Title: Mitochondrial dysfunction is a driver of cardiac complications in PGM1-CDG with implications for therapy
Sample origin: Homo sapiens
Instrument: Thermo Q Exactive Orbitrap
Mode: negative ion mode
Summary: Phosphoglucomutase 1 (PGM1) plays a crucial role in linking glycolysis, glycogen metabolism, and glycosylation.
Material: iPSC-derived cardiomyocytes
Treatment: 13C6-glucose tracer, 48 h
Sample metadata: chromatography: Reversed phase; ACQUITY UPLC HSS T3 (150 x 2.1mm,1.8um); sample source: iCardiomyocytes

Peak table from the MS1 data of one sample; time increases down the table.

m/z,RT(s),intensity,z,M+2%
94.030,742,2.2e6,-,-
155.002,746,7.2e6,-,-
100.934,746,6.7e6,-,-
183.028,746,3.2e6,-,-
130.944,747,1.2e7,-,-
122.025,750,2.8e6,-,-
103.040,751,7.6e6,-,-
121.030,752,3.7e6,-,-
147.066,752,2.8e6,1,3
116.921,753,3.6e6,1,-
204.981,753,1.5e6,1,-
130.944,755,1.2e7,-,-
155.002,756,7.3e6,-,-
153.056,757,6.3e5,-,-
178.051,757,4.0e6,1,-
122.061,757,5.9e5,-,-
153.056,759,6.1e5,-,-
115.920,760,1.1e6,-,-
189.077,762,7.0e5,-,-
121.030,763,3.7e6,-,-
116.921,763,3.7e6,-,-
122.025,763,3.0e6,-,-
181.051,763,1.6e6,1,-
113.025,763,6.7e5,-,-
155.002,763,8.2e6,-,-
130.944,764,1.4e7,-,-
188.093,764,1.3e6,1,-
159.030,764,6.5e5,-,-
100.934,765,6.1e6,-,-
158.119,768,5.9e6,-,-
94.981,768,3.4e6,-,-
114.093,768,3.3e6,1,-
108.996,768,1.6e6,-,-
119.035,768,5.1e6,-,-
130.944,770,1.2e7,-,-
246.171,771,5.3e5,-,-
130.944,773,1.2e7,-,-
144.067,773,1.3e6,-,-
147.030,774,1.2e6,-,-
101.025,774,1.1e7,-,-
157.051,774,4.8e5,-,-
101.025,776,1.0e7,-,-
129.056,776,2.4e6,1,-
155.002,777,7.5e6,-,-
169.018,777,1.4e6,-,-
176.039,779,1.1e6,-,-
130.944,779,1.2e7,-,-
117.019,783,1.0e7,-,-
158.082,784,2.3e6,1,-
159.066,784,6.6e5,-,-
130.944,785,1.2e7,-,-
169.048,785,3.7e6,1,-
103.004,785,2.0e6,-,-
158.893,785,5.1e5,-,-
242.140,787,6.5e5,-,-
212.075,788,1.5e7,-,-
186.077,789,6.5e5,-,-
112.986,789,6.8e6,-,-
244.155,789,4.6e5,-,-
87.009,790,9.2e6,-,-
112.986,793,1.2e7,-,-
119.035,793,4.4e6,-,-
130.944,794,1.1e7,-,-
147.030,794,2.6e6,-,-
127.040,794,1.1e6,1,-
116.929,795,1.6e7,-,-
212.075,797,1.4e7,-,-
119.035,797,4.6e6,-,-
261.073,797,1.8e6,-,-
73.030,798,2.3e6,-,-
199.023,798,1.2e6,-,-
130.944,799,1.1e7,-,-
99.009,799,1.7e6,-,-
243.081,799,1.4e6,1,-
133.014,800,8.1e6,-,-
115.040,800,5.1e6,-,-
212.075,802,1.5e7,-,-
116.929,802,1.6e7,-,-
133.014,802,1.2e7,-,-
612.149,802,5.2e5,-,-
130.944,804,1.1e7,-,-
218.140,804,6.6e6,-,-
154.088,804,4.2e6,1,-
150.056,804,9.2e5,-,-
611.145,805,2.3e6,-,-
155.002,805,6.6e6,-,-
247.057,805,2.1e6,1,-
275.088,806,4.7e5,-,-
112.986,808,8.5e6,-,-
115.040,808,7.5e6,-,-
147.030,811,1.0e7,-,-
115.040,811,1.0e7,-,-
87.009,811,8.4e6,-,-
196.013,811,1.1e6,-,-
305.068,811,5.0e5,-,-
141.056,812,1.2e6,-,-
181.010,812,4.7e5,-,-
112.986,813,1.2e7,1,-
155.002,813,7.1e6,-,-
147.030,814,1.2e7,-,-
